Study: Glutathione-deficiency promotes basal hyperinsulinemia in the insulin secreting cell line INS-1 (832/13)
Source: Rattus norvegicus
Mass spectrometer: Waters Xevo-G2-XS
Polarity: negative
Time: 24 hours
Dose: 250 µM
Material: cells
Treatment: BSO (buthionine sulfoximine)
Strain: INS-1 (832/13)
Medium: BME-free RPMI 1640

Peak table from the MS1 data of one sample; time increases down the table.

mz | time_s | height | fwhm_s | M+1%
265.149 | 5 | 1.1e4 | 3 | -
235.077 | 7 | 5.1e3 | 4 | -
233.923 | 8 | 1.0e4 | 17 | -
269.246 | 9 | 6.4e3 | 2 | -
501.134 | 12 | 5.2e3 | 5 | 37
305.082 | 13 | 8.3e3 | 4 | 24
267.067 | 14 | 6.8e3 | 4 | -
254.908 | 15 | 1.7e4 | 13 | -
278.941 | 15 | 7.4e3 | 6 | -
269.249 | 16 | 6.2e3 | 7 | -
235.074 | 19 | 5.3e3 | 13 | -
387.156 | 21 | 2.4e4 | 2 | 19
398.937 | 21 | 6.3e4 | 2 | 6
257.960 | 21 | 5.7e3 | 12 | -
100.945 | 21 | 5.9e4 | 2 | -
433.140 | 21 | 6.1e3 | 1 | 32
267.067 | 22 | 8.9e3 | 5 | -
269.249 | 22 | 5.8e3 | 6 | -
489.276 | 22 | 2.8e4 | 2 | 24
441.202 | 22 | 1.0e4 | 1 | -
217.016 | 22 | 5.7e3 | 2 | -
254.905 | 22 | 1.7e4 | 12 | 15
283.111 | 22 | 6.5e3 | 2 | 20
478.197 | 22 | 5.5e3 | 3 | -
203.001 | 23 | 1.4e4 | 2 | -
168.987 | 23 | 6.1e3 | 2 | -
347.314 | 23 | 3.6e4 | 1 | -
433.216 | 23 | 3.4e4 | 2 | 22
324.972 | 23 | 2.5e4 | 1 | -
369.326 | 23 | 1.7e4 | 1 | -
412.968 | 23 | 6.4e3 | 2 | -
227.001 | 23 | 6.5e4 | 2 | -
226.018 | 23 | 4.0e4 | 2 | -
349.240 | 23 | 2.5e4 | 2 | 17
377.070 | 23 | 2.4e4 | 2 | 18
377.273 | 23 | 1.1e4 | 1 | -
201.023 | 23 | 7.2e3 | 2 | -
375.258 | 23 | 6.0e3 | 1 | -
363.254 | 23 | 5.9e3 | 3 | -
238.072 | 23 | 4.8e3 | 2 | -
321.211 | 24 | 6.7e4 | 1 | 16
421.432 | 24 | 4.7e4 | 1 | -
107.048 | 24 | 4.5e4 | 2 | -
187.256 | 24 | 4.1e4 | 1 | -
307.195 | 24 | 3.6e4 | 1 | 15
222.076 | 24 | 2.4e4 | 2 | -
534.263 | 24 | 1.6e4 | 2 | 30
351.221 | 24 | 1.4e4 | 1 | -
147.043 | 24 | 1.1e4 | 1 | -
335.228 | 24 | 9.1e3 | 2 | -
462.203 | 24 | 8.8e3 | 2 | -
224.055 | 24 | 6.4e3 | 2 | -
661.439 | 24 | 6.3e4 | 1 | 39
409.273 | 24 | 2.6e4 | 2 | 22
404.218 | 24 | 1.3e4 | 2 | 32
79.956 | 24 | 6.3e3 | 2 | -
505.293 | 24 | 6.0e3 | 2 | -
333.136 | 24 | 4.9e3 | 1 | -
466.706 | 24 | 5.7e4 | 1 | -
96.959 | 24 | 1.8e4 | 2 | -
533.292 | 24 | 1.3e4 | 2 | -
451.311 | 24 | 1.2e4 | 2 | -
547.306 | 24 | 1.1e4 | 2 | 31
550.280 | 24 | 6.8e3 | 2 | 35
449.294 | 24 | 5.4e3 | 2 | -
465.701 | 25 | 6.0e4 | 2 | -
541.271 | 25 | 4.4e4 | 2 | 17
465.804 | 25 | 4.1e4 | 2 | -
265.443 | 25 | 3.9e4 | 2 | -
969.558 | 25 | 2.8e4 | 1 | 57
476.088 | 25 | 2.4e4 | 1 | -
558.261 | 25 | 2.1e4 | 2 | 24
441.219 | 25 | 2.0e4 | 2 | 29
443.236 | 25 | 7.1e3 | 2 | 27
962.587 | 25 | 4.7e3 | 1 | -
555.287 | 25 | 3.6e4 | 2 | 31
513.273 | 25 | 1.5e4 | 2 | 24
328.990 | 25 | 8.9e3 | 2 | -
439.276 | 25 | 8.7e3 | 2 | -
453.288 | 25 | 8.0e3 | 2 | -
531.242 | 25 | 5.7e3 | 2 | -
209.084 | 25 | 2.5e4 | 2 | -
411.244 | 25 | 9.3e3 | 1 | -
156.011 | 25 | 6.8e3 | 3 | -
182.010 | 25 | 5.8e3 | 3 | -
367.229 | 26 | 3.3e4 | 3 | 21
459.230 | 26 | 2.9e4 | 1 | 26
479.284 | 26 | 9.7e3 | 2 | -
419.067 | 26 | 9.1e3 | 2 | -
212.493 | 26 | 7.2e3 | 2 | -
314.975 | 26 | 5.4e3 | 2 | -
126.904 | 26 | 3.5e4 | 2 | -
270.026 | 26 | 2.4e4 | 2 | -
195.069 | 26 | 8.5e3 | 2 | -
263.129 | 26 | 6.8e3 | 3 | -
424.176 | 26 | 6.5e3 | 2 | -
497.310 | 26 | 5.6e3 | 2 | -
469.284 | 26 | 6.2e4 | 2 | 20
340.539 | 26 | 5.7e4 | 2 | -
342.200 | 26 | 2.8e4 | 2 | -
701.387 | 26 | 1.0e4 | 2 | 34
483.301 | 26 | 9.0e3 | 3 | -
455.266 | 26 | 5.9e3 | 2 | -
228.014 | 26 | 5.5e3 | 2 | -
495.333 | 26 | 4.9e3 | 2 | -
407.187 | 27 | 6.9e4 | 2 | 19
687.375 | 27 | 4.3e4 | 2 | 37
346.037 | 27 | 2.7e4 | 2 | -
450.287 | 27 | 1.3e4 | 2 | -
213.963 | 27 | 1.2e4 | 2 | -
431.228 | 27 | 8.0e3 | 2 | 26
437.221 | 27 | 5.1e3 | 2 | -
327.514 | 27 | 6.7e4 | 2 | -
489.276 | 27 | 3.5e4 | 2 | 29
328.700 | 27 | 2.7e4 | 2 | -
329.823 | 27 | 1.8e4 | 1 | -
328.823 | 27 | 1.5e4 | 1 | -
403.193 | 27 | 1.5e4 | 2 | -
183.148 | 27 | 1.2e4 | 2 | -
410.164 | 27 | 9.8e3 | 3 | -
170.004 | 27 | 7.6e3 | 2 | -
1021.535 | 27 | 5.0e3 | 1 | 59
481.300 | 27 | 5.8e4 | 3 | 28
513.310 | 27 | 3.6e4 | 2 | 17
184.014 | 27 | 2.9e4 | 2 | -
119.048 | 27 | 2.4e4 | 2 | 9
185.008 | 27 | 1.2e4 | 2 | -
277.145 | 27 | 1.0e4 | 2 | -
272.120 | 27 | 9.3e3 | 2 | -
351.164 | 27 | 8.8e3 | 3 | 20
252.800 | 27 | 8.7e3 | 3 | -
993.509 | 27 | 7.4e3 | 2 | -
167.036 | 27 | 6.7e3 | 3 | -
197.027 | 27 | 5.8e4 | 2 | -
314.168 | 27 | 5.4e4 | 2 | -
379.157 | 27 | 5.0e4 | 2 | 17
631.311 | 27 | 4.3e4 | 2 | 36
287.143 | 27 | 2.0e4 | 2 | 30
396.146 | 27 | 8.1e3 | 2 | -
298.469 | 28 | 5.5e4 | 2 | -
337.185 | 28 | 4.1e4 | 3 | 18
365.140 | 28 | 3.2e4 | 3 | 19
281.141 | 28 | 1.4e4 | 1 | -
617.295 | 28 | 1.3e4 | 2 | -
266.084 | 28 | 1.2e4 | 2 | -
299.468 | 28 | 1.1e4 | 1 | -
279.163 | 28 | 5.3e3 | 4 | -
1173.771 | 28 | 2.8e4 | 2 | 80
211.133 | 28 | 1.6e4 | 2 | -
1197.765 | 28 | 9.0e3 | 2 | 83
382.130 | 28 | 4.8e3 | 3 | -
283.135 | 28 | 4.8e4 | 1 | 18
969.611 | 28 | 3.2e4 | 2 | 62
353.181 | 28 | 3.0e4 | 2 | 18
937.584 | 28 | 2.7e4 | 2 | 55
557.334 | 28 | 2.2e4 | 2 | -
867.534 | 28 | 1.2e4 | 2 | 43
843.531 | 28 | 1.1e4 | 2 | -
1190.767 | 28 | 9.9e3 | 1 | 54
869.548 | 28 | 7.9e3 | 1 | 50
961.608 | 28 | 5.8e3 | 2 | 72
209.988 | 28 | 4.8e3 | 2 | -
913.588 | 29 | 4.6e4 | 1 | 56
564.343 | 29 | 2.4e4 | 2 | 33
112.984 | 29 | 1.6e4 | 2 | -
363.220 | 29 | 1.4e4 | 2 | -
987.624 | 29 | 1.1e4 | 2 | 56
280.132 | 29 | 1.0e4 | 2 | 33
1135.710 | 29 | 8.1e3 | 1 | 64
839.500 | 29 | 7.6e3 | 2 | -
841.517 | 29 | 7.0e3 | 2 | 48
267.063 | 29 | 6.9e3 | 7 | -
1133.695 | 29 | 6.7e3 | 2 | 73
409.311 | 29 | 6.2e3 | 1 | -
543.058 | 29 | 5.5e3 | 3 | -
641.315 | 29 | 5.2e3 | 2 | -
985.604 | 29 | 5.0e3 | 1 | 67
529.307 | 29 | 3.5e4 | 2 | 30
491.342 | 29 | 3.4e4 | 1 | 38
433.263 | 29 | 1.6e4 | 2 | -
821.542 | 29 | 1.1e4 | 2 | 45
459.326 | 29 | 9.8e3 | 2 | -
819.529 | 29 | 9.3e3 | 2 | 47
929.577 | 29 | 7.5e3 | 2 | 72
559.087 | 29 | 6.1e3 | 2 | -
269.246 | 29 | 5.3e3 | 2 | -
461.053 | 29 | 4.8e3 | 1 | -
1149.694 | 29 | 4.7e3 | 2 | 71
295.136 | 29 | 7.2e4 | 2 | 14
264.067 | 29 | 3.9e4 | 2 | -
236.095 | 29 | 3.6e4 | 1 | -
387.032 | 29 | 3.2e4 | 2 | 21
335.187 | 29 | 2.6e4 | 2 | -
793.513 | 29 | 2.5e4 | 2 | 41
274.126 | 29 | 2.2e4 | 2 | 20
196.993 | 29 | 2.1e4 | 4 | -
601.360 | 29 | 1.5e4 | 1 | 33
449.293 | 29 | 1.4e4 | 2 | -
614.307 | 29 | 1.3e4 | 3 | -
548.064 | 29 | 9.1e3 | 1 | -
569.244 | 29 | 7.5e3 | 2 | 35
791.502 | 29 | 6.9e3 | 2 | -
859.537 | 29 | 6.6e3 | 2 | -
238.056 | 29 | 6.4e3 | 2 | -
598.311 | 29 | 5.8e3 | 3 | -
489.276 | 30 | 3.0e4 | 2 | 27
305.031 | 30 | 2.7e4 | 2 | 20
119.015 | 30 | 1.5e4 | 4 | -
765.477 | 30 | 1.1e4 | 2 | 48
833.512 | 30 | 9.5e3 | 2 | 50
396.218 | 30 | 9.2e3 | 2 | -
835.525 | 30 | 8.2e3 | 2 | -
435.348 | 30 | 8.1e3 | 2 | -
233.923 | 30 | 7.5e3 | 3 | -
521.268 | 30 | 7.0e3 | 3 | -
413.221 | 30 | 6.7e3 | 2 | -
233.153 | 30 | 5.9e4 | 2 | -
205.159 | 30 | 3.8e4 | 2 | 14
573.329 | 30 | 2.4e4 | 2 | 30
807.494 | 30 | 2.2e4 | 2 | 43
875.530 | 30 | 1.7e4 | 2 | 52
739.469 | 30 | 1.6e4 | 2 | 36
873.519 | 30 | 1.5e4 | 2 | 54
628.323 | 30 | 1.5e4 | 4 | 38
165.040 | 30 | 1.5e4 | 2 | -
281.123 | 30 | 1.3e4 | 2 | -
475.262 | 30 | 1.3e4 | 1 | -
293.177 | 30 | 9.7e3 | 7 | -
402.133 | 30 | 9.0e3 | 3 | -
836.559 | 30 | 8.7e3 | 1 | 51
737.451 | 30 | 7.2e3 | 2 | -
805.481 | 30 | 6.6e3 | 2 | -
399.217 | 30 | 4.8e3 | 2 | -
307.158 | 30 | 4.2e4 | 1 | -
677.405 | 30 | 3.5e4 | 2 | 34
227.038 | 30 | 3.3e4 | 3 | -
208.097 | 30 | 3.1e4 | 2 | -
447.381 | 30 | 2.2e4 | 2 | -
810.546 | 30 | 1.2e4 | 2 | 52
779.463 | 30 | 1.2e4 | 1 | 42
445.369 | 30 | 1.1e4 | 2 | -
446.373 | 30 | 1.0e4 | 2 | -
660.315 | 30 | 9.4e3 | 3 | 36
691.397 | 30 | 8.8e3 | 2 | -
709.432 | 30 | 8.5e3 | 3 | 54
314.078 | 30 | 8.0e3 | 1 | -
171.980 | 30 | 7.4e3 | 2 | -
305.215 | 30 | 6.9e3 | 4 | -
701.426 | 30 | 6.3e3 | 2 | -
461.362 | 30 | 6.2e3 | 1 | -
781.476 | 30 | 5.9e3 | 1 | -
641.092 | 30 | 5.2e3 | 3 | -
693.396 | 30 | 5.0e3 | 2 | -
406.235 | 30 | 4.9e3 | 1 | -
221.153 | 31 | 4.7e4 | 3 | -
152.984 | 31 | 3.5e4 | 1 | -
211.132 | 31 | 3.2e4 | 1 | -
727.443 | 31 | 3.2e4 | 2 | 39
327.170 | 31 | 2.9e4 | 2 | -
812.561 | 31 | 1.9e4 | 2 | 43
786.545 | 31 | 1.9e4 | 2 | 43
404.149 | 31 | 1.8e4 | 4 | -
289.033 | 31 | 1.7e4 | 1 | -
373.045 | 31 | 1.3e4 | 1 | -
725.431 | 31 | 1.2e4 | 2 | -
392.042 | 31 | 1.0e4 | 1 | -
219.175 | 31 | 9.1e3 | 1 | -
84.949 | 31 | 7.1e4 | 3 | -
374.598 | 31 | 5.2e4 | 2 | -
854.573 | 31 | 1.7e4 | 2 | 50
617.358 | 31 | 1.6e4 | 2 | -
852.558 | 31 | 1.5e4 | 2 | -
612.328 | 31 | 1.5e4 | 2 | -
596.336 | 31 | 1.5e4 | 2 | -
372.161 | 31 | 1.5e4 | 3 | -
644.320 | 31 | 1.3e4 | 3 | -
580.341 | 31 | 8.2e3 | 2 | -
181.990 | 31 | 7.7e3 | 3 | -
259.109 | 31 | 7.4e3 | 3 | -
194.082 | 31 | 4.9e4 | 2 | -
149.009 | 31 | 4.5e4 | 2 | -
224.027 | 31 | 3.6e4 | 2 | -
830.574 | 31 | 3.3e4 | 2 | -
396.226 | 31 | 3.1e4 | 2 | -
828.554 | 31 | 2.7e4 | 2 | 44
826.540 | 31 | 2.1e4 | 2 | 50
434.264 | 31 | 1.8e4 | 2 | -
395.244 | 31 | 1.8e4 | 2 | -
381.111 | 31 | 1.0e4 | 3 | -
530.250 | 31 | 9.7e3 | 3 | 32
191.106 | 31 | 9.2e3 | 2 | -
291.198 | 31 | 8.7e3 | 3 | -
130.065 | 31 | 8.6e3 | 2 | -
379.154 | 31 | 6.1e3 | 2 | -
357.149 | 31 | 5.4e3 | 5 | -
411.228 | 31 | 5.2e3 | 3 | -
282.075 | 31 | 4.9e3 | 5 | -
311.297 | 32 | 5.4e4 | 2 | 18
358.239 | 32 | 4.8e4 | 2 | -
599.360 | 32 | 2.2e4 | 2 | -
534.487 | 32 | 2.1e4 | 2 | -
359.165 | 32 | 1.7e4 | 3 | -
451.450 | 32 | 6.6e3 | 2 | -
365.269 | 33 | 7.1e4 | 3 | -
351.252 | 33 | 6.7e4 | 2 | -
463.273 | 33 | 3.6e4 | 3 | -
355.196 | 33 | 3.2e4 | 3 | 27
206.028 | 33 | 2.9e4 | 1 | -
367.357 | 33 | 2.4e4 | 2 | -
561.486 | 33 | 2.2e4 | 1 | -
275.168 | 33 | 1.9e4 | 3 | -
409.404 | 33 | 1.7e4 | 2 | -
481.298 | 33 | 1.7e4 | 3 | -
459.315 | 33 | 1.6e4 | 4 | 38
729.536 | 33 | 1.6e4 | 1 | 47
246.007 | 33 | 1.1e4 | 3 | -
295.265 | 33 | 1.1e4 | 4 | -
483.313 | 33 | 9.6e3 | 1 | -
491.256 | 33 | 7.9e3 | 3 | -
553.399 | 33 | 7.8e3 | 3 | -
522.245 | 33 | 7.0e3 | 3 | -
429.221 | 33 | 6.8e3 | 2 | -
270.252 | 33 | 6.2e3 | 2 | -
413.198 | 33 | 5.7e3 | 1 | -
381.231 | 33 | 5.4e3 | 5 | -
365.265 | 33 | 3.7e4 | 4 | -
256.525 | 33 | 3.5e4 | 1 | -
431.285 | 33 | 2.1e4 | 3 | 35
323.220 | 33 | 1.9e4 | 3 | -
597.395 | 33 | 1.8e4 | 2 | -
207.139 | 33 | 1.8e4 | 3 | -
124.990 | 33 | 1.4e4 | 2 | -
96.958 | 33 | 1.4e4 | 4 | -
449.253 | 33 | 1.0e4 | 2 | 31
134.045 | 33 | 9.9e3 | 4 | -
701.502 | 33 | 9.0e3 | 2 | 44
266.080 | 33 | 8.0e3 | 7 | -
392.183 | 33 | 7.4e3 | 3 | -
242.107 | 33 | 7.4e3 | 2 | -
169.086 | 33 | 6.8e3 | 2 | -
423.196 | 33 | 6.4e3 | 3 | -
345.278 | 33 | 6.2e3 | 2 | -
667.528 | 33 | 5.5e3 | 2 | -
601.479 | 33 | 5.1e3 | 2 | -
211.097 | 33 | 3.6e4 | 2 | -
435.240 | 33 | 3.0e4 | 2 | 28
325.314 | 33 | 2.5e4 | 2 | 26
167.106 | 33 | 1.9e4 | 3 | -
289.085 | 33 | 1.4e4 | 2 | -
811.524 | 33 | 1.2e4 | 2 | 40
319.226 | 33 | 1.2e4 | 1 | -
253.217 | 33 | 1.0e4 | 3 | -
182.056 | 33 | 7.3e3 | 2 | -
401.235 | 33 | 6.8e3 | 2 | -
125.096 | 33 | 6.6e3 | 2 | -
373.202 | 33 | 5.6e3 | 1 | -
598.391 | 33 | 5.1e3 | 2 | -
837.541 | 33 | 4.8e3 | 2 | -
433.214 | 34 | 4.5e4 | 1 | 23
165.040 | 34 | 2.9e4 | 1 | -
154.063 | 34 | 2.1e4 | 2 | -
279.231 | 34 | 1.4e4 | 3 | -
368.316 | 34 | 1.1e4 | 2 | 28
300.087 | 34 | 1.0e4 | 2 | -
397.107 | 34 | 9.9e3 | 2 | -
797.506 | 34 | 6.7e3 | 1 | -
155.065 | 34 | 5.9e3 | 2 | -
506.247 | 34 | 5.5e3 | 4 | -
705.414 | 34 | 5.2e3 | 2 | -
423.191 | 34 | 4.9e3 | 3 | -
615.356 | 34 | 3.8e4 | 1 | 32
467.213 | 34 | 3.5e4 | 3 | -
495.245 | 34 | 2.2e4 | 4 | 33
457.246 | 34 | 1.8e4 | 2 | -
269.128 | 34 | 1.7e4 | 1 | -
381.337 | 34 | 1.3e4 | 1 | -
235.077 | 34 | 1.0e4 | 3 | -
653.305 | 34 | 9.9e3 | 2 | 31
439.242 | 34 | 6.9e3 | 3 | -
659.542 | 34 | 6.6e4 | 2 | 45
144.045 | 34 | 4.7e4 | 2 | 9
196.025 | 34 | 2.6e4 | 2 | -
661.555 | 34 | 2.2e4 | 2 | 36
136.015 | 34 | 1.9e4 | 1 | -
105.016 | 34 | 1.5e4 | 1 | -
294.137 | 34 | 1.4e4 | 2 | -
317.247 | 34 | 1.1e4 | 2 | -
251.201 | 34 | 1.1e4 | 2 | -
193.086 | 34 | 9.9e3 | 3 | -
422.194 | 34 | 8.7e3 | 2 | -
593.159 | 34 | 7.6e3 | 3 | 46
74.989 | 34 | 5.0e3 | 1 | -
138.019 | 34 | 4.3e4 | 1 | -
313.149 | 34 | 4.0e4 | 2 | 18
154.946 | 34 | 3.5e4 | 3 | -
429.079 | 34 | 2.8e4 | 2 | -
254.905 | 34 | 1.3e4 | 2 | -
209.989 | 34 | 8.7e3 | 2 | -
178.032 | 34 | 7.8e3 | 2 | -
489.274 | 34 | 5.2e3 | 3 | -
